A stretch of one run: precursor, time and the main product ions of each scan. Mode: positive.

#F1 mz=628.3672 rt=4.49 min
625.3242:100 215.1305:81 626.3351:63 625.8418:41 626.6731:39 143.1075:37 625.2741:33 377.2374:28 209.1234:27 214.1239:26 239.1435:25 534.2991:25 611.3452:25 333.1901:24

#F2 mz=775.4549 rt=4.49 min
775.4579:100 773.4673:27 772.4389:22 233.0677:15 421.2187:14 773.3624:10 83.0802:9 133.0834:9 239.1653:9 321.2318:8 772.9603:8 251.1291:7 177.1010:7 369.2284:7

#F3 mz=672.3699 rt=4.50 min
215.1266:100 669.3530:62 669.8876:51 670.3463:46 201.1110:41 670.3903:28 133.0820:26 245.1375:25 221.1380:22 114.0662:19 177.1060:19 670.8579:18 278.1705:17 421.7272:17

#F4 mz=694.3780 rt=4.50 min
694.3720:100 691.8904:31 691.3680:27 692.3956:22 215.1292:21 201.1126:19 199.1324:18 133.0876:14 347.2025:13 197.1141:13 259.1519:11 692.8506:11 656.3904:10 675.3727:9

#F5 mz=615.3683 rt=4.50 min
615.3710:100 613.3235:26 612.3221:18 613.8256:13 289.1127:6 459.2496:6 133.0864:6 215.1269:6 89.0618:5 303.1806:4 257.1429:4 288.1479:4 225.9279:4 601.3602:4

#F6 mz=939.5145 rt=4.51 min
939.5145:100 215.1265:5 937.5206:5 936.4998:5 935.5434:4 752.4109:2 177.0549:2 177.1131:2 414.3783:2 509.1419:2 196.0474:2 269.1500:2 224.1198:2 228.1265:2

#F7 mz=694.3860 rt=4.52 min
694.3760:100 215.1264:71 691.3839:35 691.8611:31 201.1151:24 133.0873:16 692.3881:16 121.0746:14 685.9012:14 692.8773:13 682.3918:13 225.0793:12 175.0962:11 690.8591:11

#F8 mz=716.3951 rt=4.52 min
716.3900:100 215.1274:20 201.1095:18 714.4130:15 279.1179:12 87.0462:12 89.0599:12 713.8813:11 714.8885:11 713.3761:10 177.1111:10 714.3531:10 339.1874:9 133.0858:9

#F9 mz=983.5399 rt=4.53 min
983.5380:100 215.1298:5 981.5217:4 979.6157:4 981.5958:3 411.2103:3 795.4240:2 980.5236:2 965.5334:2 184.0689:2 979.5764:2 216.1280:2 223.0906:2 276.1232:2

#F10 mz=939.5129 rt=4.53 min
939.5125:100 937.4977:7 935.5363:6 197.1267:4 713.3323:3 285.0724:3 490.1533:3 507.7851:3 517.2181:2 575.2631:2 238.1490:2 345.1842:2 589.2557:2 645.3669:2

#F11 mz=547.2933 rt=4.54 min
547.2913:100 545.3213:18 544.2795:14 215.1311:13 133.0852:12 309.1660:12 544.7820:12 207.1367:9 543.7968:8 387.1972:8 199.1375:8 517.1819:7 107.0873:7 527.3163:7

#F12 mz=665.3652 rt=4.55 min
665.3740:100 663.3598:71 663.8530:37 662.3658:34 133.0837:26 215.1275:26 187.1320:25 259.1568:15 125.0940:15 662.8786:15 177.1063:11 585.3549:11 335.2158:11 89.0585:10
